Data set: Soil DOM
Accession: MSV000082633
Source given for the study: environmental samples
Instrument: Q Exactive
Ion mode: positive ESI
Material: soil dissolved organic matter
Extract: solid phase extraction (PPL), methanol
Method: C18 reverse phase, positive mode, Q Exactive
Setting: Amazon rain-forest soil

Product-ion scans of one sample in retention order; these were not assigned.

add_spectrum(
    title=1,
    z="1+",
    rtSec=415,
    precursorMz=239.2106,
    mzs=[239.2107, 157.1329, 75.0552, 83.0852],
    intensities=[999, 172, 107, 14]
)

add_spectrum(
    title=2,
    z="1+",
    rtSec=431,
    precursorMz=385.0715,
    mzs=[385.0719, 289.1318, 303.1469, 288.1236],
    intensities=[999, 701, 140, 42]
)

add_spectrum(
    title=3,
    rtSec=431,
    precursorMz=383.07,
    mzs=[383.0735, 289.1319, 303.1476, 288.1234, 287.1193],
    intensities=[999, 790, 119, 47, 27]
)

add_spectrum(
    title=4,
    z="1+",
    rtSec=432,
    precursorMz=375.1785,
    mzs=[375.1778, 357.1678, 311.1624, 329.1732, 161.0959, 283.1681, 297.1471, 147.0792, 265.1577, 269.1520, 339.1574, 315.1574, 357.2042, 107.0850, 241.1578, 357.1295, 177.0902, 173.0957],
    intensities=[999, 521, 406, 359, 302, 230, 212, 204, 196, 194, 192, 190, 173, 167, 164, 161, 158, 150]
)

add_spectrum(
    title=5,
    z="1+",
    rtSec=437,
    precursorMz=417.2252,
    mzs=[139.0748, 353.2101, 111.0799, 123.0796, 399.2228, 417.2288, 213.1260, 371.2214, 399.1765, 135.0798, 163.0747, 133.1007, 137.0957, 107.0851, 121.1007, 149.0952, 95.0853, 159.1157],
    intensities=[999, 517, 421, 376, 376, 375, 373, 303, 296, 274, 268, 254, 251, 244, 232, 221, 219, 218]
)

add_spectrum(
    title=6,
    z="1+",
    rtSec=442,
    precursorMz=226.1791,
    mzs=[226.1792, 180.1738, 163.1474, 81.0697, 83.0853, 95.0851, 107.0850, 121.1006, 97.1007, 181.1578, 208.1687, 198.1842, 93.0695, 173.1317, 162.0067, 124.1115, 111.0799, 97.0644],
    intensities=[999, 705, 320, 205, 195, 187, 162, 156, 133, 111, 108, 97, 94, 85, 74, 68, 62, 54]
)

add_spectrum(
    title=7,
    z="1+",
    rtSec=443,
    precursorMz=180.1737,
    mzs=[97.9910, 116.0014, 180.1740, 134.0117, 113.9636, 81.0695],
    intensities=[999, 896, 380, 125, 97, 66]
)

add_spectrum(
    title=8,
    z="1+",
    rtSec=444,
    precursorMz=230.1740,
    mzs=[198.1478, 135.1161, 153.1267, 152.1427, 107.0850, 163.1110, 180.1373, 170.1531, 97.0643, 93.0694, 81.0696, 95.0851],
    intensities=[999, 293, 200, 160, 64, 63, 62, 62, 59, 50, 37, 36]
)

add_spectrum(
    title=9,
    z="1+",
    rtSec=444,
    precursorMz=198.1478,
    mzs=[198.1477, 135.1161, 152.1426, 153.1266, 91.0537, 107.0850, 93.0694, 97.0644, 170.1531, 81.0698, 95.0852, 111.1164, 79.0541, 100.0751, 163.1110, 180.1367, 111.0797, 121.1005],
    intensities=[999, 812, 740, 355, 307, 271, 244, 184, 164, 140, 122, 104, 102, 102, 98, 94, 91, 88]
)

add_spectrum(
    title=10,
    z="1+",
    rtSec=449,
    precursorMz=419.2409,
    mzs=[195.1370, 401.2316, 177.1265, 135.0798, 285.1829, 383.2214, 223.1317, 179.1060, 125.0955, 107.0853, 137.0954, 331.1886, 355.2261, 163.0748, 109.1006, 161.0952, 167.1058, 95.0852],
    intensities=[999, 936, 639, 440, 421, 379, 312, 304, 297, 249, 245, 244, 242, 201, 200, 188, 150, 141]
)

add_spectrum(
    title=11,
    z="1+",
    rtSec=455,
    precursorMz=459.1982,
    mzs=[459.1944, 93.0695, 441.1835, 133.1006, 135.0802, 95.0851, 201.1259, 171.1163, 203.1050, 159.0791, 175.1116, 119.0852, 145.1001, 189.0899, 173.1312, 191.0705, 187.1111, 161.0956],
    intensities=[999, 113, 108, 103, 95, 94, 93, 85, 84, 84, 84, 83, 81, 78, 77, 77, 76, 74]
)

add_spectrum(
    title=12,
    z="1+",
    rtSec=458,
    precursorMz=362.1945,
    mzs=[172.0597, 256.1533, 362.1968, 194.1530, 238.1428, 345.1681, 138.0907, 192.1375, 154.0495, 124.0749],
    intensities=[999, 762, 304, 153, 125, 59, 57, 57, 53, 41]
)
